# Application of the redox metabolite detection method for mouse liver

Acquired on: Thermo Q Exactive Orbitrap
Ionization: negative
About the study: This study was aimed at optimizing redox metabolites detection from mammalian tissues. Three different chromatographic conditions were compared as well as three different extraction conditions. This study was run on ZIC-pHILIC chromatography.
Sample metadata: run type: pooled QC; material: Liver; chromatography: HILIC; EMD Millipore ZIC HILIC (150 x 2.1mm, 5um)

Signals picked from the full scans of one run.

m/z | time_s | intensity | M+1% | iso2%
214.995 | 227 | 7.2e5 | - | -
258.016 | 227 | 7.2e5 | - | -
229.016 | 227 | 5.0e5 | - | -
172.023 | 228 | 3.0e6 | - | -
106.996 | 228 | 1.3e6 | - | -
139.985 | 228 | 1.0e6 | - | -
258.008 | 228 | 7.6e5 | - | -
394.756 | 228 | 5.1e5 | - | -
257.951 | 228 | 4.8e5 | - | -
229.987 | 229 | 1.1e8 | 14 | 9
259.984 | 229 | 9.6e7 | - | -
306.985 | 229 | 9.1e7 | 12 | -
169.992 | 229 | 4.5e7 | - | -
790.942 | 229 | 4.4e7 | 33 | -
350.976 | 229 | 3.5e7 | - | -
110.991 | 229 | 1.4e7 | 7 | 6
232.974 | 229 | 7.2e6 | - | -
205.987 | 229 | 4.8e6 | 12 | -
793.942 | 229 | 3.3e6 | - | -
233.982 | 229 | 3.2e6 | - | -
257.963 | 229 | 2.7e6 | - | -
203.995 | 229 | 2.6e6 | - | -
216.979 | 229 | 2.3e6 | - | -
215.995 | 229 | 2.1e6 | - | -
217.987 | 229 | 2.0e6 | - | -
245.982 | 229 | 1.9e6 | - | -
135.986 | 229 | 1.7e6 | - | -
185.969 | 229 | 1.4e6 | - | -
87.885 | 229 | 1.3e6 | - | -
98.743 | 229 | 1.3e6 | - | -
309.985 | 229 | 1.2e6 | - | -
164.989 | 229 | 1.1e6 | - | -
87.883 | 229 | 1.1e6 | - | -
262.988 | 229 | 8.2e5 | - | -
153.989 | 229 | 7.5e5 | - | -
78.906 | 229 | 6.6e5 | - | -
82.996 | 229 | 6.4e5 | - | -
197.977 | 229 | 4.3e5 | - | -
303.975 | 231 | 1.5e7 | 15 | -
394.993 | 231 | 4.6e6 | - | -
394.987 | 231 | 3.2e6 | - | -
398.956 | 231 | 1.1e6 | - | -
138.986 | 231 | 1.4e8 | 7 | -
152.989 | 231 | 8.0e7 | 6 | 5
196.979 | 231 | 1.2e7 | - | -
397.964 | 231 | 8.6e6 | 14 | -
200.018 | 231 | 7.9e6 | 14 | -
261.980 | 231 | 7.6e6 | 13 | -
199.010 | 231 | 5.8e6 | - | -
213.992 | 231 | 5.4e6 | - | -
107.991 | 231 | 4.7e6 | - | -
277.976 | 231 | 2.1e6 | - | -
261.973 | 231 | 2.0e6 | 24 | -
162.002 | 231 | 1.4e6 | - | -
256.974 | 231 | 1.4e6 | - | -
261.996 | 231 | 1.0e6 | - | -
91.022 | 231 | 1.0e6 | - | -
123.986 | 231 | 1.0e6 | - | -
174.002 | 231 | 9.8e5 | - | -
134.007 | 231 | 9.8e5 | - | -
168.046 | 231 | 8.4e5 | - | -
159.985 | 231 | 7.9e5 | - | -
301.011 | 231 | 7.6e5 | - | -
173.007 | 231 | 6.9e5 | - | -
188.984 | 231 | 6.0e5 | - | -
176.984 | 231 | 5.2e5 | - | -
257.982 | 232 | 1.1e9 | 14 | 9
273.976 | 232 | 2.1e7 | - | -
261.518 | 232 | 5.4e5 | - | -
122.991 | 232 | 1.8e7 | - | -
170.995 | 232 | 3.3e6 | - | -
244.973 | 232 | 2.4e6 | - | -
171.015 | 232 | 1.5e6 | - | -
175.010 | 232 | 1.4e6 | - | -
168.984 | 232 | 1.2e6 | - | -
198.002 | 232 | 1.2e6 | - | -
794.940 | 232 | 1.2e6 | - | -
214.987 | 232 | 1.2e6 | - | -
229.959 | 232 | 1.1e6 | - | -
177.979 | 232 | 1.0e6 | - | -
202.987 | 232 | 1.0e6 | - | -
124.987 | 232 | 8.3e5 | - | -
184.023 | 232 | 7.2e5 | - | -
228.996 | 232 | 6.4e5 | - | -
87.996 | 232 | 5.2e5 | - | -
353.975 | 232 | 4.5e5 | - | -
394.965 | 234 | 7.1e8 | 16 | 8
275.979 | 234 | 2.3e7 | 7 | -
242.982 | 234 | 7.1e6 | 10 | -
140.982 | 234 | 7.0e6 | - | -
227.005 | 234 | 6.5e6 | 11 | -
260.992 | 234 | 6.3e6 | - | -
228.013 | 234 | 5.1e6 | - | -
124.994 | 234 | 3.2e6 | - | -
276.988 | 234 | 2.5e6 | - | -
171.988 | 234 | 2.2e6 | - | -
151.981 | 234 | 2.0e6 | - | -
225.997 | 234 | 1.4e6 | - | -
123.999 | 234 | 1.4e6 | - | -
257.959 | 234 | 1.3e6 | - | -
201.992 | 234 | 1.3e6 | - | -
229.998 | 234 | 7.9e5 | - | -
200.013 | 234 | 7.2e5 | - | -
259.963 | 234 | 7.1e5 | - | -
307.004 | 234 | 5.7e5 | - | -
153.997 | 235 | 6.2e7 | 6 | 4
792.940 | 235 | 9.7e6 | - | -
260.987 | 235 | 8.0e6 | - | -
351.979 | 235 | 4.8e6 | 11 | 17
230.981 | 235 | 3.3e6 | - | -
193.008 | 235 | 2.2e6 | - | -
305.970 | 235 | 1.6e6 | - | -
123.994 | 235 | 1.4e6 | - | -
228.979 | 235 | 1.2e6 | - | -
226.009 | 235 | 1.1e6 | - | -
308.990 | 235 | 1.0e6 | - | -
257.873 | 235 | 8.2e5 | - | -
234.969 | 235 | 7.6e5 | - | -
112.987 | 235 | 7.0e5 | - | -
233.977 | 235 | 6.8e5 | - | -
258.025 | 235 | 5.8e5 | - | -
286.971 | 235 | 4.8e5 | - | -
235.977 | 235 | 4.7e5 | - | -
308.981 | 237 | 7.2e6 | - | -
352.971 | 237 | 3.1e6 | 26 | -
395.008 | 237 | 4.9e5 | - | -
197.987 | 237 | 4.4e7 | 7 | 6
138.020 | 237 | 6.6e6 | - | -
274.980 | 237 | 3.1e6 | - | -
204.979 | 237 | 2.2e6 | - | -
232.986 | 237 | 1.4e6 | - | -
277.995 | 237 | 1.4e6 | - | -
201.002 | 237 | 1.4e6 | - | -
259.970 | 237 | 1.1e6 | - | -
212.984 | 237 | 1.0e6 | - | -
258.091 | 237 | 8.3e5 | - | -
205.974 | 237 | 6.7e5 | - | -
306.967 | 237 | 6.5e5 | - | -
311.169 | 237 | 6.4e5 | - | -
395.175 | 237 | 5.4e5 | - | -
261.990 | 238 | 5.8e5 | - | -
258.012 | 238 | 8.5e5 | - | -
212.018 | 238 | 6.6e5 | - | -
394.916 | 238 | 6.1e5 | - | -
206.990 | 238 | 5.2e5 | - | -
234.985 | 238 | 4.5e5 | - | -
394.923 | 240 | 5.1e5 | - | -
416.947 | 241 | 9.9e5 | - | -
257.870 | 241 | 6.4e5 | - | -
155.993 | 243 | 1.8e6 | - | -
103.040 | 243 | 1.3e6 | - | -
321.985 | 243 | 1.1e6 | - | -
94.981 | 244 | 3.2e6 | - | -
256.236 | 244 | 4.9e5 | - | -
220.179 | 247 | 4.1e5 | - | -
75.009 | 249 | 5.2e5 | - | -
94.981 | 252 | 3.0e6 | - | -
394.944 | 252 | 8.3e5 | - | -
134.047 | 252 | 5.0e5 | - | -
325.185 | 254 | 7.6e5 | - | -
94.981 | 259 | 3.4e6 | - | -
135.971 | 259 | 9.4e5 | - | -
199.170 | 259 | 6.4e5 | - | -
91.022 | 260 | 1.0e6 | - | -
218.103 | 260 | 6.9e5 | - | -
135.971 | 266 | 8.3e5 | - | -
91.022 | 269 | 1.0e6 | - | -
166.018 | 272 | 8.1e5 | - | -
363.997 | 275 | 8.7e5 | - | -
269.039 | 277 | 5.7e5 | - | -
758.970 | 277 | 1.4e6 | 39 | 15
275.013 | 278 | 6.1e6 | 12 | 5
362.993 | 278 | 6.1e6 | - | -
228.013 | 278 | 4.5e6 | 13 | -
272.002 | 278 | 2.0e6 | 15 | 5
198.015 | 278 | 1.1e6 | - | -
91.022 | 278 | 1.0e6 | - | -
245.015 | 278 | 5.8e5 | - | -
181.051 | 278 | 5.8e5 | 15 | -
111.020 | 278 | 5.8e5 | - | -
129.019 | 278 | 5.0e5 | - | -
138.986 | 280 | 2.3e6 | - | -
110.991 | 280 | 5.1e5 | - | -
726.997 | 280 | 4.5e5 | 36 | -
135.971 | 281 | 8.8e5 | - | -
265.148 | 286 | 4.1e5 | - | -
138.986 | 290 | 1.7e6 | - | -
89.024 | 293 | 2.2e6 | - | -
103.040 | 293 | 1.9e6 | - | -
111.020 | 295 | 3.8e6 | 5 | -
164.072 | 295 | 2.9e6 | 9 | -
243.062 | 295 | 6.6e5 | 9 | -
135.971 | 299 | 9.6e5 | - | -
91.022 | 302 | 9.9e5 | - | -
89.025 | 304 | 5.9e7 | - | -
143.108 | 305 | 8.6e5 | - | -
135.971 | 307 | 8.7e5 | - | -
89.022 | 308 | 4.7e5 | - | -
89.021 | 308 | 4.6e5 | - | -
135.971 | 313 | 7.7e5 | - | -
89.024 | 314 | 7.7e7 | 4 | 1
182.964 | 314 | 1.4e6 | - | -
135.031 | 314 | 1.3e6 | 6 | -
200.020 | 316 | 4.4e5 | 12 | -
89.022 | 319 | 6.1e5 | - | -
129.019 | 320 | 4.6e5 | 8 | -
187.042 | 322 | 9.7e6 | 6 | 1
186.046 | 322 | 2.4e6 | 8 | 25
138.986 | 322 | 7.4e5 | - | -
221.012 | 322 | 7.4e5 | - | -
790.942 | 322 | 5.7e5 | - | -
89.024 | 323 | 7.3e7 | - | -
143.108 | 325 | 8.6e5 | - | -
394.966 | 328 | 2.6e7 | 16 | 8
306.985 | 328 | 2.2e6 | 12 | 9
790.942 | 328 | 9.9e5 | 37 | -
89.024 | 331 | 3.5e7 | - | -
394.966 | 336 | 3.7e7 | 16 | 8
130.087 | 336 | 4.8e6 | - | -
306.986 | 336 | 2.6e6 | 12 | 9
790.942 | 336 | 1.5e6 | 34 | -
135.971 | 336 | 9.3e5 | 2 | -
193.072 | 336 | 4.3e5 | 9 | -
274.000 | 337 | 5.9e5 | 14 | 10
91.022 | 337 | 5.9e5 | - | -
364.991 | 342 | 2.4e6 | - | -
91.022 | 342 | 5.5e5 | - | -
394.965 | 343 | 2.7e7 | 15 | 8
306.985 | 343 | 1.9e6 | 12 | 10
135.971 | 343 | 9.8e5 | - | -
790.942 | 343 | 9.1e5 | - | -
128.035 | 345 | 4.7e5 | - | -
115.076 | 349 | 4.1e5 | - | -
196.073 | 351 | 5.1e5 | 9 | -
217.083 | 351 | 4.8e5 | 9 | -
129.019 | 354 | 1.1e6 | - | -
267.073 | 356 | 6.1e6 | 11 | -
135.031 | 357 | 2.1e6 | 6 | -
89.024 | 358 | 3.0e6 | - | -
130.087 | 358 | 2.8e6 | 7 | -
129.019 | 361 | 1.5e6 | - | -
394.966 | 363 | 3.0e7 | 16 | 9
257.982 | 363 | 5.6e6 | - | -
94.981 | 363 | 3.0e6 | - | -
306.985 | 363 | 2.4e6 | 12 | 8
259.985 | 363 | 6.3e5 | - | -
229.987 | 363 | 4.7e5 | 12 | 11
91.022 | 364 | 9.7e5 | - | -
116.072 | 364 | 6.1e5 | 6 | -
173.009 | 365 | 9.5e5 | 6 | -
142.999 | 365 | 5.3e5 | - | -
187.073 | 370 | 2.5e6 | 8 | 2
203.083 | 371 | 9.3e5 | - | -
94.981 | 373 | 3.0e6 | - | -
187.025 | 374 | 3.3e6 | 8 | 1
124.991 | 374 | 1.5e6 | 2 | 5
135.971 | 374 | 8.8e5 | 2 | -
154.999 | 374 | 4.3e5 | 8 | -
396.961 | 376 | 6.3e5 | 18 | -
257.982 | 376 | 2.6e6 | 13 | 8
89.025 | 379 | 2.1e6 | - | -
91.022 | 379 | 9.7e5 | - | -
94.981 | 385 | 2.9e6 | - | -
394.966 | 389 | 9.3e6 | 16 | 8
306.986 | 389 | 6.4e5 | 11 | 10
257.982 | 397 | 8.7e5 | - | -
394.966 | 402 | 7.0e6 | 15 | 7
191.020 | 402 | 3.6e6 | 7 | -
129.019 | 402 | 3.1e6 | - | -
257.982 | 402 | 9.3e5 | 12 | 11
306.986 | 402 | 4.8e5 | 14 | 12
163.061 | 402 | 4.7e5 | - | -
151.026 | 409 | 5.8e6 | 6 | 1
394.966 | 409 | 4.4e6 | 16 | 8
94.981 | 409 | 2.9e6 | - | -
394.966 | 416 | 7.6e6 | 16 | 8
306.986 | 416 | 5.2e5 | 13 | 8
257.982 | 416 | 4.6e5 | - | -
115.076 | 417 | 4.1e5 | - | -
94.981 | 418 | 2.7e6 | - | -
394.966 | 422 | 1.7e7 | 17 | 8
306.986 | 422 | 1.2e6 | 11 | 8
257.982 | 422 | 1.0e6 | 13 | 18
94.981 | 424 | 2.7e6 | - | -
116.072 | 426 | 2.0e6 | - | -
143.108 | 429 | 7.8e5 | - | -
394.966 | 430 | 1.8e7 | 17 | 8
257.982 | 430 | 1.5e6 | 13 | 14
306.986 | 430 | 1.2e6 | 13 | 10
91.022 | 430 | 1.0e6 | - | -
105.019 | 433 | 1.8e6 | - | -
784.155 | 433 | 5.8e5 | 36 | 9
391.572 | 434 | 5.6e5 | 32 | -
94.981 | 435 | 2.7e6 | - | -
394.966 | 436 | 9.5e7 | 17 | 8
257.982 | 436 | 1.2e7 | 13 | 13
306.986 | 436 | 7.7e6 | 12 | 9
153.997 | 436 | 6.1e6 | 6 | 4
135.971 | 436 | 1.7e6 | - | -
152.989 | 436 | 1.5e6 | 2 | -
138.986 | 436 | 1.4e6 | - | -
169.992 | 436 | 1.4e6 | 5 | -
229.987 | 436 | 1.1e6 | - | -
364.991 | 436 | 1.0e6 | 15 | -
426.938 | 436 | 8.2e5 | 17 | 14
350.976 | 436 | 7.4e5 | - | -
260.993 | 436 | 7.0e5 | - | -
178.992 | 436 | 5.3e5 | - | -
94.981 | 441 | 2.8e6 | - | -
105.019 | 441 | 2.2e6 | - | -
206.031 | 441 | 4.9e5 | 7 | -
394.965 | 444 | 9.9e6 | 15 | 8
257.982 | 444 | 8.0e5 | 15 | 15
306.986 | 444 | 6.3e5 | 13 | 9
91.022 | 445 | 9.9e5 | 3 | -
114.056 | 445 | 7.6e5 | 6 | -
180.067 | 450 | 1.2e6 | 9 | -
283.069 | 451 | 1.4e6 | 11 | 2
394.966 | 459 | 1.9e7 | 16 | 8
306.986 | 459 | 1.4e6 | 12 | 8
257.982 | 459 | 1.1e6 | 14 | 16
135.971 | 459 | 8.9e5 | 2 | -
91.022 | 465 | 9.9e5 | - | -
173.009 | 465 | 7.5e5 | - | -
394.966 | 466 | 5.1e7 | 17 | 8
257.982 | 466 | 4.3e6 | 13 | 18
306.986 | 466 | 4.0e6 | 11 | 8
364.992 | 466 | 4.7e5 | 15 | -
135.971 | 468 | 7.0e5 | - | -
228.994 | 468 | 4.9e5 | 7 | -
226.997 | 469 | 1.4e6 | - | -
167.021 | 471 | 7.5e6 | 5 | 1
335.051 | 471 | 7.2e5 | - | -
331.054 | 472 | 1.1e6 | 11 | -
163.025 | 472 | 5.6e6 | 6 | 1
103.004 | 472 | 1.6e6 | 3 | -
394.967 | 474 | 6.5e6 | 16 | 8
306.986 | 474 | 4.7e5 | 15 | -
257.982 | 474 | 4.5e5 | 21 | 18
135.030 | 474 | 1.6e7 | - | -
165.041 | 474 | 2.5e6 | - | -
145.014 | 474 | 7.9e5 | - | -
307.048 | 474 | 7.6e5 | 12 | -
135.025 | 477 | 4.4e5 | - | -
403.557 | 478 | 7.0e5 | 9 | -
254.698 | 478 | 6.2e5 | - | -
94.981 | 480 | 2.6e6 | - | -
89.025 | 480 | 1.1e6 | - | -
91.022 | 480 | 9.5e5 | - | -
394.966 | 481 | 6.1e6 | 15 | 7
279.053 | 481 | 5.3e6 | 8 | -
278.057 | 481 | 1.3e6 | - | -
257.982 | 481 | 5.0e5 | - | -
309.064 | 481 | 4.8e5 | 11 | -
306.986 | 481 | 4.6e5 | - | -
165.041 | 481 | 3.3e6 | 5 | 1
135.030 | 484 | 3.0e7 | 4 | 1
316.991 | 484 | 9.9e5 | 11 | 10
383.115 | 484 | 9.3e5 | - | -
327.057 | 484 | 4.1e5 | 12 | -
394.966 | 486 | 3.2e7 | 16 | 8
257.982 | 486 | 2.8e6 | 11 | 14
306.986 | 486 | 2.3e6 | 14 | 8
153.997 | 486 | 2.1e6 | 6 | -
135.971 | 486 | 1.1e6 | - | -
89.024 | 486 | 1.1e6 | - | -
169.992 | 486 | 4.7e5 | - | -
152.989 | 486 | 4.2e5 | - | -
245.043 | 487 | 1.3e6 | 6 | 2
293.049 | 487 | 5.3e5 | - | -
94.981 | 489 | 2.7e6 | - | -
145.014 | 492 | 5.5e6 | 6 | 1
394.966 | 493 | 8.8e6 | 15 | 8
572.081 | 493 | 1.0e6 | 19 | -
306.986 | 493 | 6.2e5 | 11 | -
257.982 | 493 | 4.8e5 | 13 | 20
394.966 | 500 | 1.5e7 | 16 | 8
306.985 | 500 | 1.0e6 | 14 | 8
135.971 | 500 | 9.0e5 | - | -
257.982 | 500 | 8.5e5 | 11 | 18
163.025 | 500 | 5.1e5 | - | -
181.072 | 501 | 4.6e5 | 7 | -
394.966 | 506 | 1.6e7 | 16 | 8
94.981 | 506 | 2.8e6 | - | -
135.030 | 506 | 2.5e6 | - | -
306.986 | 506 | 1.1e6 | 11 | 9
143.108 | 506 | 7.9e5 | - | -
257.982 | 506 | 7.9e5 | 12 | 19
113.024 | 506 | 4.6e5 | - | -
71.014 | 509 | 4.2e5 | - | -
139.985 | 510 | 1.7e6 | - | -
89.024 | 510 | 1.7e6 | - | -
101.024 | 510 | 5.4e5 | - | -
113.024 | 513 | 1.2e6 | - | -
215.033 | 513 | 8.2e5 | 9 | -
135.971 | 513 | 7.0e5 | - | -
175.025 | 513 | 5.8e5 | - | -
394.966 | 516 | 1.5e7 | 16 | 8
306.986 | 516 | 1.0e6 | 12 | 8
257.982 | 516 | 7.2e5 | 13 | 14
